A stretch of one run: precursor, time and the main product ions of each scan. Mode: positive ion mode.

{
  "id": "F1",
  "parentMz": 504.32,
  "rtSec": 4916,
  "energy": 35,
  "peak_mz": [162.94, 180.96, 308.47, 416.27, 443.42, 444.37, 487.05],
  "i": [3, 3, 3, 2, 21, 100, 5]
}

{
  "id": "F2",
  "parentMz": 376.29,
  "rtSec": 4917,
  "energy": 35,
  "peak_mz": [153.07, 192.28, 206.91, 226.11, 231.09, 263.30, 264.05, 265.38, 280.04, 292.34, 313.41, 315.86, 319.11, 320.14, 327.19, 333.76, 358.37, 376.60],
  "i": [4, 5, 3, 10, 4, 2, 5, 3, 12, 4, 6, 2, 20, 100, 11, 6, 13, 4]
}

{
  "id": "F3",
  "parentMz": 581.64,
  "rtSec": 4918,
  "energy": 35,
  "peak_mz": [291.16, 311.01, 347.23, 365.49, 392.94, 417.29, 449.03, 463.22, 468.32, 507.03, 522.37, 523.41, 535.22, 537.58, 551.40, 554.27, 563.25, 564.41],
  "i": [19, 31, 19, 15, 17, 13, 20, 14, 14, 22, 15, 34, 26, 23, 13, 16, 100, 54]
}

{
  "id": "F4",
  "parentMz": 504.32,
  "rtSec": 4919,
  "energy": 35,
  "peak_mz": [163.06, 181.22, 207.13, 307.29, 308.32, 443.35, 444.26, 486.77, 487.50],
  "i": [6, 2, 3, 2, 3, 22, 100, 8, 11]
}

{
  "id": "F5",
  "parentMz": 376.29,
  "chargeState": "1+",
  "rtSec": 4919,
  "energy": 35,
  "peak_mz": [108.02, 155.24, 161.34, 182.26, 216.35, 226.23, 231.22, 235.40, 263.11, 264.06, 280.71, 303.41, 319.35, 320.18, 358.17, 359.09, 366.95, 376.38],
  "i": [5, 5, 4, 4, 3, 15, 3, 3, 4, 23, 4, 4, 34, 100, 15, 8, 10, 14]
}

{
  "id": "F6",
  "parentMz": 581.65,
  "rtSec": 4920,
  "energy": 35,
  "peak_mz": [281.10, 286.94, 307.12, 315.38, 393.37, 397.37, 407.43, 410.93, 419.06, 435.40, 449.46, 451.34, 497.48, 507.23, 508.15, 554.03, 563.34, 564.19],
  "i": [16, 19, 17, 21, 36, 21, 26, 20, 18, 23, 18, 24, 18, 35, 16, 23, 100, 41]
}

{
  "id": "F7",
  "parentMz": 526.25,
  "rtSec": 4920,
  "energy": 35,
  "peak_mz": [287.92, 312.68, 323.07, 353.50, 386.12, 437.11, 458.67, 466.34, 473.12, 482.32, 490.41, 500.81, 504.44, 505.54, 507.50, 508.32, 509.24, 517.14],
  "i": [19, 20, 28, 32, 20, 25, 23, 26, 17, 20, 32, 28, 18, 18, 22, 100, 48, 27]
}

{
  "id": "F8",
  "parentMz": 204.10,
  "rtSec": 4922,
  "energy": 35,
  "peak_mz": [107.02, 126.07, 134.98, 144.04, 147.06, 147.90, 162.04, 162.97, 168.00, 174.00, 176.04, 188.01, 189.02, 204.15],
  "i": [2, 3, 3, 4, 4, 2, 2, 4, 3, 4, 5, 6, 100, 11]
}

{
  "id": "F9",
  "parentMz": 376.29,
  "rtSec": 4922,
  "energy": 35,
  "peak_mz": [219.03, 221.32, 226.15, 248.33, 250.08, 262.98, 264.08, 293.33, 299.36, 314.37, 315.45, 318.53, 319.41, 320.15, 330.44, 347.35, 348.43, 358.19],
  "i": [3, 3, 29, 4, 4, 9, 9, 7, 8, 6, 5, 3, 27, 100, 4, 3, 7, 17]
}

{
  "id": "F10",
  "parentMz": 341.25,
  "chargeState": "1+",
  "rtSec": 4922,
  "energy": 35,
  "peak_mz": [247.25, 307.25, 314.36, 325.17],
  "i": [2, 7, 5, 100]
}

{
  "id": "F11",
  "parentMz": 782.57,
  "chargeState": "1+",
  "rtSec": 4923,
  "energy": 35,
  "peak_mz": [287.45, 386.03, 402.95, 464.16, 502.46, 519.14, 520.16, 569.53, 582.36, 609.67, 621.42, 650.95, 695.38, 702.22, 723.45, 729.83, 739.59, 764.87],
  "i": [26, 26, 54, 56, 100, 95, 44, 27, 26, 34, 64, 99, 36, 49, 77, 61, 35, 56]
}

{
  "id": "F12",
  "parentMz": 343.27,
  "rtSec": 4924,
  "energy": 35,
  "peak_mz": [122.90, 247.16, 307.32, 314.40, 324.41, 325.25],
  "i": [2, 3, 7, 5, 13, 100]
}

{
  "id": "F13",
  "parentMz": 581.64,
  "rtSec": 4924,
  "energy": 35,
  "peak_mz": [223.13, 237.05, 312.16, 366.83, 369.38, 393.12, 413.20, 415.30, 421.62, 449.19, 477.35, 503.21, 521.30, 523.35, 537.46, 545.20, 563.31, 564.32],
  "i": [16, 18, 13, 17, 15, 18, 21, 14, 17, 24, 16, 13, 31, 13, 17, 39, 100, 23]
}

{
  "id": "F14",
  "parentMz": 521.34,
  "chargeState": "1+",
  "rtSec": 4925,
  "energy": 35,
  "peak_mz": [185.02, 503.31],
  "i": [30, 100]
}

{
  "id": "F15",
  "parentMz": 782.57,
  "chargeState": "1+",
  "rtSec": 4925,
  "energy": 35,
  "peak_mz": [267.34, 271.27, 421.38, 502.46, 503.36, 519.15, 519.99, 537.41, 581.66, 597.26, 650.99, 664.44, 674.72, 702.48, 723.54, 731.98, 753.51, 765.22],
  "i": [26, 100, 32, 77, 80, 48, 27, 27, 26, 26, 55, 25, 28, 51, 53, 24, 57, 80]
}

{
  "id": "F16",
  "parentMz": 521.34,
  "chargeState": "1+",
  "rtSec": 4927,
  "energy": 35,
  "peak_mz": [185.03, 503.36],
  "i": [29, 100]
}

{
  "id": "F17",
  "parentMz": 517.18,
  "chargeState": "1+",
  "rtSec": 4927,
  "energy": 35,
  "peak_mz": [204.85, 210.22, 214.11, 263.32, 270.88, 291.22, 297.37, 300.33, 323.38, 385.05, 441.40, 450.26, 457.11, 471.50, 486.16, 498.49, 499.20, 502.02],
  "i": [41, 25, 23, 32, 29, 26, 48, 29, 49, 38, 24, 25, 52, 31, 24, 62, 100, 29]
}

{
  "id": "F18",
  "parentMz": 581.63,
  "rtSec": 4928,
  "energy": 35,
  "peak_mz": [287.12, 295.20, 309.36, 449.15, 465.32, 479.39, 489.03, 505.38, 507.22, 511.23, 521.34, 536.31, 537.19, 544.94, 545.71, 563.49, 564.29, 572.71],
  "i": [25, 10, 12, 9, 10, 11, 10, 11, 16, 9, 18, 8, 28, 14, 12, 100, 23, 22]
}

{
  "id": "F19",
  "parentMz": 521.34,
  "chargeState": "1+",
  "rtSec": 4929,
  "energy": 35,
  "peak_mz": [185.11, 503.31],
  "i": [27, 100]
}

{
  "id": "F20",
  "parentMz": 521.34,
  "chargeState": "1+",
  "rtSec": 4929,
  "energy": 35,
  "peak_mz": [184.99, 185.97, 503.33, 504.43],
  "i": [46, 8, 56, 100]
}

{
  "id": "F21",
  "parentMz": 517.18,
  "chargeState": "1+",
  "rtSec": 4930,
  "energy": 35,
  "peak_mz": [162.74, 180.92, 207.12, 208.94, 279.15, 291.03, 297.16, 307.20, 323.22, 385.35, 401.14, 429.25, 445.19, 481.17, 487.24, 488.23, 499.32, 508.29],
  "i": [25, 16, 17, 21, 17, 41, 27, 15, 93, 32, 15, 16, 16, 23, 17, 16, 100, 17]
}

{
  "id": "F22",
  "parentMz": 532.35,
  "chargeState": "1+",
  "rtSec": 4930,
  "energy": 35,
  "peak_mz": [225.28, 276.88, 282.35, 308.40, 353.32, 367.22, 409.47, 441.91, 444.37, 451.90, 473.24, 474.64, 487.07, 496.29, 504.76, 513.89, 514.91, 516.15],
  "i": [78, 13, 17, 10, 19, 11, 10, 14, 12, 9, 14, 9, 25, 15, 13, 100, 26, 9]
}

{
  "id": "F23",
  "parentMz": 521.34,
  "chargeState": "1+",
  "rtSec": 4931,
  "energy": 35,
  "peak_mz": [185.02, 186.05, 503.52, 504.38],
  "i": [34, 6, 34, 100]
}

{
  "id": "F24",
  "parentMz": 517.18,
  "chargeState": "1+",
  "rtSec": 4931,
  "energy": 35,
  "peak_mz": [161.20, 179.00, 239.24, 266.07, 271.28, 291.30, 323.14, 366.66, 386.37, 393.32, 429.04, 436.13, 453.61, 457.38, 485.47, 499.11, 499.74, 517.44],
  "i": [10, 11, 9, 9, 8, 42, 100, 9, 14, 10, 22, 9, 9, 13, 15, 36, 28, 9]
}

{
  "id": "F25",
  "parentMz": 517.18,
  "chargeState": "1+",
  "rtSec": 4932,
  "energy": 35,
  "peak_mz": [165.17, 193.27, 221.10, 268.30, 271.04, 296.47, 324.12, 352.06, 425.45, 431.25, 459.57, 482.47, 485.04, 486.66, 487.38, 499.07, 500.57, 509.00],
  "i": [32, 22, 48, 45, 25, 19, 29, 54, 24, 28, 22, 22, 52, 27, 35, 45, 100, 20]
}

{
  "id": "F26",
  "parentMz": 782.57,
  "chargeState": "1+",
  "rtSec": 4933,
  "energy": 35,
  "peak_mz": [224.28, 260.22, 341.90, 364.66, 365.38, 393.26, 407.35, 419.29, 447.50, 502.41, 520.31, 554.72, 669.63, 670.48, 701.72, 722.95, 737.31, 764.27],
  "i": [15, 14, 13, 16, 13, 14, 13, 16, 21, 100, 74, 15, 41, 24, 17, 14, 24, 36]
}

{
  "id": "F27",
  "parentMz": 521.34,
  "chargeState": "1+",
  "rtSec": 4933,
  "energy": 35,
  "peak_mz": [184.98, 186.06, 503.32, 504.38],
  "i": [32, 8, 20, 100]
}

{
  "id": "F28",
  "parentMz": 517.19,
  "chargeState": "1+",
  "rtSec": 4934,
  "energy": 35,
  "peak_mz": [253.15, 271.03, 296.31, 323.07, 324.24, 330.31, 333.67, 343.32, 366.57, 378.17, 431.13, 463.44, 473.25, 482.52, 487.23, 496.92, 499.17, 500.31],
  "i": [12, 12, 54, 15, 39, 25, 20, 11, 12, 13, 18, 11, 10, 12, 50, 27, 18, 100]
}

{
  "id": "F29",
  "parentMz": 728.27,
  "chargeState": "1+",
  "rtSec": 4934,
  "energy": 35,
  "peak_mz": [249.41, 391.26, 413.39, 475.43, 479.48, 501.17, 513.56, 517.12, 531.41, 547.81, 598.26, 625.62, 669.54, 675.64, 683.44, 693.40, 709.94, 710.84],
  "i": [32, 27, 25, 37, 18, 18, 48, 21, 31, 30, 52, 20, 55, 19, 22, 21, 100, 40]
}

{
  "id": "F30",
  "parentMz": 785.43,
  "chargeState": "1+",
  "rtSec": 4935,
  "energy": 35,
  "peak_mz": [605.38, 623.28],
  "i": [15, 100]
}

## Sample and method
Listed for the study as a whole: Petroselinum crispum, blank sample
Mass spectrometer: LTQ-FT (Thermo Fisher Scientific)
This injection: treatment: greenhouse grown, 15N labeled; tissue: shoot; cultivar: Paramount
Project: LC-MS analysis of parsley
